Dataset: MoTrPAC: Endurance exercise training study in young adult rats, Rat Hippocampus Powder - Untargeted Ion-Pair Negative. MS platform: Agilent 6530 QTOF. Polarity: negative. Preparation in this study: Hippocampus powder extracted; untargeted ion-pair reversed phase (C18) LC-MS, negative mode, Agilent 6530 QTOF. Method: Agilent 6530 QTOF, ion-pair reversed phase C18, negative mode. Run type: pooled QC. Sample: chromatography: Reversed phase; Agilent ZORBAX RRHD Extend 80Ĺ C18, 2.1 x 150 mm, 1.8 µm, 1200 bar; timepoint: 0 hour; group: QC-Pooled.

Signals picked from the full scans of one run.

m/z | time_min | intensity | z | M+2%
1065.899 | 10.90 | 2.7e3 | 1 | -
1050.939 | 10.90 | 2.6e3 | - | -
1068.902 | 10.90 | 1.3e3 | - | -
558.900 | 10.90 | 1.3e3 | - | -
1072.922 | 10.90 | 1.2e3 | - | -
790.165 | 10.90 | 1.2e3 | - | -
1087.882 | 10.90 | 9.3e2 | - | -
1078.929 | 10.92 | 3.5e3 | 1 | 20
733.148 | 10.92 | 3.3e3 | 1 | 56
771.947 | 10.92 | 2.7e3 | - | -
549.952 | 10.92 | 2.1e3 | - | -
1028.003 | 10.92 | 1.9e3 | - | -
587.979 | 10.92 | 1.4e3 | - | -
1100.912 | 10.92 | 1.3e3 | - | -
621.925 | 10.92 | 1.2e3 | - | -
561.907 | 10.92 | 1.2e3 | - | -
520.006 | 10.92 | 8.6e2 | - | -
612.948 | 10.94 | 3.9e3 | - | -
793.930 | 10.94 | 2.1e3 | - | -
1159.042 | 10.94 | 1.6e3 | - | -
264.952 | 10.94 | 1.6e3 | - | -
617.179 | 10.94 | 1.0e3 | - | -
768.182 | 10.95 | 3.0e3 | 1 | 20
739.202 | 10.95 | 2.0e3 | - | -
1152.209 | 10.95 | 1.8e3 | 1 | 34
1181.023 | 10.95 | 1.5e3 | 1 | -
886.116 | 10.95 | 1.1e3 | - | -
1122.888 | 10.95 | 1.1e3 | - | -
625.941 | 10.95 | 9.5e2 | - | -
674.029 | 10.97 | 3.4e3 | 1 | -
634.929 | 10.97 | 1.5e3 | 1 | -
885.111 | 10.97 | 1.2e3 | - | -
719.907 | 10.97 | 9.4e2 | - | -
731.131 | 10.99 | 9.0e2 | 1 | -
750.926 | 10.99 | 8.7e2 | - | -
662.216 | 11.00 | 1.4e3 | 1 | -
611.146 | 11.00 | 1.4e3 | - | -
749.926 | 11.00 | 1.1e3 | - | -
804.099 | 11.02 | 1.2e3 | - | -
449.104 | 11.09 | 1.4e3 | - | -
772.124 | 11.10 | 8.9e2 | - | -
683.130 | 11.14 | 3.4e3 | 1 | 22
705.112 | 11.14 | 1.2e3 | 1 | -
784.073 | 11.14 | 8.9e2 | 1 | -
194.989 | 11.19 | 2.3e3 | - | -
84.991 | 11.20 | 2.0e3 | - | -
115.921 | 11.20 | 1.6e3 | - | -
443.183 | 11.22 | 1.2e3 | - | -
130.992 | 11.22 | 1.1e3 | - | -
459.193 | 11.22 | 9.4e2 | - | -
1146.067 | 11.24 | 3.4e3 | 1 | 25
178.977 | 11.24 | 2.7e3 | - | -
327.197 | 11.24 | 2.6e3 | - | -
112.986 | 11.24 | 1.9e3 | - | -
241.010 | 11.24 | 1.1e3 | - | -
951.135 | 11.24 | 1.0e3 | 1 | -
377.191 | 11.24 | 1.0e3 | - | -
1127.099 | 11.27 | 2.5e3 | 1 | 47
226.995 | 11.27 | 1.8e3 | - | -
1097.633 | 11.27 | 1.5e3 | 2 | -
1153.084 | 11.27 | 1.2e3 | 1 | -
1084.165 | 11.27 | 9.8e2 | - | -
1109.125 | 11.29 | 1.8e3 | 1 | 36
1104.653 | 11.29 | 1.6e3 | 2 | -
1072.679 | 11.29 | 1.3e3 | 1 | -
1115.642 | 11.29 | 1.2e3 | - | -
116.928 | 11.29 | 1.1e3 | - | -
1119.612 | 11.29 | 8.6e2 | - | -
1093.659 | 11.30 | 3.0e3 | 1 | -
1104.150 | 11.30 | 2.6e3 | 1 | -
535.084 | 11.30 | 1.6e3 | 2 | -
207.012 | 11.30 | 1.4e3 | - | -
1126.634 | 11.30 | 9.1e2 | - | -
838.129 | 11.30 | 8.6e2 | - | -
1131.107 | 11.32 | 1.3e3 | 1 | -
1065.006 | 11.35 | 8.9e2 | 1 | -
895.049 | 11.39 | 2.1e3 | 1 | -
810.072 | 11.39 | 1.7e3 | - | -
873.066 | 11.39 | 1.6e3 | 1 | -
100.934 | 11.40 | 1.4e3 | - | -
808.118 | 11.49 | 3.7e3 | 1 | -
830.098 | 11.49 | 1.3e3 | - | -
259.002 | 11.49 | 9.6e2 | - | -
132.924 | 11.52 | 2.2e3 | - | -
399.324 | 11.52 | 1.7e3 | 1 | -
366.266 | 11.54 | 2.8e3 | 1 | -
339.303 | 11.54 | 1.2e3 | - | -
59.015 | 11.55 | 3.3e3 | - | -
372.214 | 11.55 | 2.3e3 | - | -
399.322 | 11.55 | 2.2e3 | - | -
402.298 | 11.55 | 1.6e3 | 1 | -
369.241 | 11.55 | 1.0e3 | - | -
612.250 | 11.59 | 2.0e3 | 1 | -
850.171 | 11.64 | 1.2e3 | - | -
477.184 | 11.67 | 2.0e3 | 1 | -
505.987 | 11.68 | 1.1e3 | - | -
168.989 | 11.70 | 2.1e3 | - | -
161.914 | 11.70 | 1.1e3 | - | -
259.000 | 11.70 | 1.0e3 | - | -
784.149 | 11.72 | 1.2e3 | - | -
